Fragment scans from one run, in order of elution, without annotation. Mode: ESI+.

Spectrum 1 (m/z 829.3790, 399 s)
(411.1776 100)
(441.1882 81)
(412.1812 25)
(442.1914 19)
(216.0747 19)
(217.0811 5)
(193.0852 4)

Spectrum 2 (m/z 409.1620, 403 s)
(216.0748 100)
(186.0623 34)
(163.0746 27)
(107.0490 10)
(201.0536 9)
(217.0769 8)
(164.0808 6)
(193.0855 6)
(137.0609 5)
(165.0906 5)
(133.0650 5)

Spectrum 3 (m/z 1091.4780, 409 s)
(379.1515 100)
(397.1617 27)
(380.1548 23)
(398.1653 6)

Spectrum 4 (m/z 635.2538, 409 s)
(193.0849 100)
(279.0901 66)
(259.0830 63)
(228.1009 62)
(635.2535 49)
(292.0627 41)
(204.0428 15)
(194.0891 14)
(124.0861 10)
(229.1043 10)
(280.0924 10)
(260.0869 9)
(243.0880 9)
(278.0823 8)
(161.0587 8)
(291.0551 8)
(293.0652 7)
(282.1481 6)

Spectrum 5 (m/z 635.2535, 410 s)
(279.0899 100)
(193.0847 88)
(259.0829 59)
(228.1007 59)
(635.2531 43)
(292.0628 35)
(204.0426 16)
(280.0931 15)
(194.0888 13)
(229.1042 10)
(260.0865 9)
(124.0856 8)
(243.0872 7)
(161.0585 7)
(282.1478 7)
(291.0553 7)
(278.0825 7)
(281.0869 5)

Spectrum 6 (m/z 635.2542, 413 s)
(193.0851 100)
(279.0904 96)
(259.0831 86)
(228.1011 76)
(292.0630 42)
(635.2540 36)
(204.0429 18)
(280.0926 15)
(194.0892 14)
(260.0866 14)
(229.1043 12)
(243.0881 12)
(124.0860 10)
(278.0826 10)
(161.0590 9)
(282.1483 8)
(291.0552 8)
(293.0665 7)

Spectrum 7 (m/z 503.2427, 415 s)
(217.1215 100)
(202.0980 32)
(503.2431 25)
(313.1431 21)
(218.1248 16)
(186.1030 14)
(151.0745 12)
(189.0902 11)
(299.1275 11)
(474.2035 6)
(137.0587 6)
(165.0901 5)
(281.1165 5)
(203.1025 5)
(175.0743 5)
(314.1461 5)
(163.0748 4)

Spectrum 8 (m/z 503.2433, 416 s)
(217.1213 100)
(202.0978 33)
(503.2430 20)
(313.1424 19)
(186.1031 16)
(218.1246 16)
(151.0743 13)
(189.0898 12)
(299.1267 10)
(165.0905 7)
(137.0586 6)
(203.1023 6)
(175.0741 6)
(281.1163 6)
(474.2030 6)
(314.1460 5)
(163.0746 4)

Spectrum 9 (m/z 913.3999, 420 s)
(193.0851 100)
(393.1664 20)
(453.1890 18)
(423.1771 16)
(483.1998 14)
(194.0876 12)
(454.1891 5)
(394.1698 5)

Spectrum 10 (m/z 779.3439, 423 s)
(193.0849 100)
(453.1886 56)
(393.1665 42)
(203.1065 34)
(208.1087 31)
(371.1866 23)
(194.0890 20)
(163.0738 16)
(454.1925 13)
(394.1735 11)
(423.1796 9)
(209.1112 6)
(204.1081 5)

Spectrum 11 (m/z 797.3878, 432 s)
(425.1935 100)
(395.1823 87)
(426.1963 27)
(396.1857 21)
(216.0751 18)
(209.1159 6)
(217.0817 5)

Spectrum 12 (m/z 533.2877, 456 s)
(533.2869 100)
(216.0750 98)
(339.1921 25)
(217.0808 23)
(340.1964 7)
(201.0507 5)
(176.0445 4)

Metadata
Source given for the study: food metagenome
Acquired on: maXis
Preparation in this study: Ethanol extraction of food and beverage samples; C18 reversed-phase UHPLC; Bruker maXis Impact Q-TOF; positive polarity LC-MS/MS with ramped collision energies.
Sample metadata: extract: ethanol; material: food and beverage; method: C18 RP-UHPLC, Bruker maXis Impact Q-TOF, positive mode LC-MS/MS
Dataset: Global Foodomics dataset 3500
